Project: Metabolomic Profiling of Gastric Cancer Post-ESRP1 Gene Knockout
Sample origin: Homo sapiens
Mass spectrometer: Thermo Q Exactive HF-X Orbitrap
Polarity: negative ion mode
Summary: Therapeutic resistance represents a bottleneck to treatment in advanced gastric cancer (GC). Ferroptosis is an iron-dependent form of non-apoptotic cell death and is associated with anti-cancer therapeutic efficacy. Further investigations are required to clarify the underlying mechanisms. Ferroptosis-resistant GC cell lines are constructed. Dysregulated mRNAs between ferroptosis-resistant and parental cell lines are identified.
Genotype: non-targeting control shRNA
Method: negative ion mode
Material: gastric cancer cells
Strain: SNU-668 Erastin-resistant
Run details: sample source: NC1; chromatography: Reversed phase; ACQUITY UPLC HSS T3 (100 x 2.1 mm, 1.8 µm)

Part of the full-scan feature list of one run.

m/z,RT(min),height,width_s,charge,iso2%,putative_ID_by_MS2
336.8585,0.01,2.5e7,1,1,11,
308.8636,0.01,2.2e7,1,-,-,
326.8296,0.01,1.4e7,1,-,-,
298.8347,0.01,1.1e7,1,-,-,
316.8007,0.01,6.9e6,1,-,-,
328.8264,0.01,4.9e6,1,-,-,
318.7976,0.01,4.5e6,1,-,-,
197.8891,0.01,4.4e6,1,-,-,
190.9278,0.02,6.6e7,1,1,-,
146.9377,0.02,2.2e7,1,1,-,
123.9454,0.02,5.9e6,1,-,-,
188.9324,0.02,4.6e6,1,-,-,
91.0025,0.03,3.6e7,1,-,-,
160.8411,0.03,2.5e7,2,1,97,
164.8352,0.03,8.2e6,2,1,11,
91.0025,0.06,4.0e7,2,-,-,
116.9274,0.06,3.4e7,2,-,-,
205.8391,0.06,1.2e7,22,-,-,
207.8361,0.06,1.2e7,22,-,-,
209.8332,0.06,4.0e6,22,-,-,
197.8073,0.08,3.5e7,22,1,48,
195.8103,0.08,2.8e7,22,1,-,
116.9274,0.08,5.2e7,1,-,-,
116.9274,0.10,5.7e7,2,1,3,
117.9276,0.10,6.7e6,7,1,2,
115.9196,0.10,5.2e6,8,1,3,
91.0025,0.16,3.7e7,1,-,-,
158.9777,0.16,1.0e7,8,-,-,
148.9488,0.16,5.5e6,16,-,-,
158.9777,0.18,9.6e6,11,-,-,
96.9590,0.22,6.5e6,14,-,-,
91.0025,0.23,3.8e7,5,-,-,
89.0233,0.30,1.5e7,2,-,-,
91.0026,0.34,3.8e7,6,-,-,
89.0233,0.35,1.4e7,1,-,-,
138.9199,0.39,3.9e6,3,1,77,
148.9488,0.39,1.4e7,2,1,46,
272.9588,0.39,1.0e7,2,1,29,
262.9298,0.39,5.7e6,2,1,61,
215.8679,0.39,3.8e6,23,-,-,
91.0025,0.40,3.7e7,5,-,-,
158.9777,0.40,3.5e7,3,1,14,
159.9782,0.40,4.2e6,3,1,5,
226.9655,0.41,1.4e7,2,1,15,
130.9826,0.41,4.7e6,3,1,14,
294.9530,0.42,8.2e6,2,1,13,
362.9404,0.42,8.1e6,2,1,14,
112.9846,0.42,9.1e7,2,1,1,
248.9602,0.42,1.8e7,1,1,-,
316.9475,0.42,1.3e7,1,1,-,
180.9723,0.42,1.1e7,2,1,-,
332.9216,0.42,6.4e6,1,1,6,
264.9343,0.42,5.7e6,2,1,8,
213.0852,0.42,5.6e6,2,1,-,
384.9348,0.42,5.6e6,1,-,-,
145.0973,0.42,4.6e6,3,1,-,
400.9087,0.42,4.1e6,1,-,-,
254.9262,0.43,1.1e7,1,-,-,
128.9586,0.43,9.7e6,2,1,8,
322.9135,0.43,6.2e6,1,-,-,
270.9003,0.43,5.4e6,2,-,-,
338.8873,0.43,4.7e6,1,-,-,
164.9563,0.43,3.1e7,2,1,1,
232.9441,0.43,7.8e6,2,-,-,
96.9685,0.44,1.1e8,2,-,-,
180.9303,0.44,4.5e6,2,-,-,
244.8974,0.44,4.3e6,2,-,-,
222.9153,0.44,3.8e6,2,-,-,
94.9240,0.44,5.7e7,9,-,-,
102.9557,0.44,3.9e7,2,1,35,
118.9297,0.44,7.4e6,1,-,-,
222.0492,0.44,5.4e6,2,-,-,
172.0220,0.45,1.2e7,1,-,-,
161.9931,0.45,5.9e6,2,-,-,
199.0331,0.45,4.4e6,1,-,-,
225.0612,0.45,3.8e6,3,-,-,
92.9269,0.46,8.8e7,8,-,-,
154.0613,0.46,6.8e7,2,1,-,
104.0342,0.46,2.4e7,2,1,-,C3H6NO3-
110.8978,0.46,1.3e7,5,-,-,
170.9013,0.46,7.3e6,11,-,-,
124.0063,0.46,4.8e6,3,-,-,
189.0042,0.46,4.5e6,3,-,-,
152.8828,0.46,3.8e6,8,-,-,
132.0292,0.47,7.3e7,3,1,1,
131.0452,0.47,4.7e7,3,1,-,
145.0609,0.47,3.2e7,3,1,-,
118.0499,0.47,1.6e7,3,-,-,
215.0322,0.47,1.4e7,4,1,33,
82.9708,0.47,8.9e6,3,-,-,
88.0393,0.47,6.7e6,9,-,-,
161.0559,0.47,6.6e6,2,-,-,
214.0480,0.47,3.9e6,4,-,-,C5H13NO6P-
146.0449,0.47,1.1e8,2,1,1,
168.0423,0.47,2.5e7,3,1,-,
80.9737,0.47,2.1e7,11,-,-,
134.8936,0.47,1.5e7,2,-,-,
218.0349,0.47,1.5e7,9,1,35,
132.9452,0.47,1.0e7,2,-,-,
160.8411,0.47,9.0e6,2,-,-,
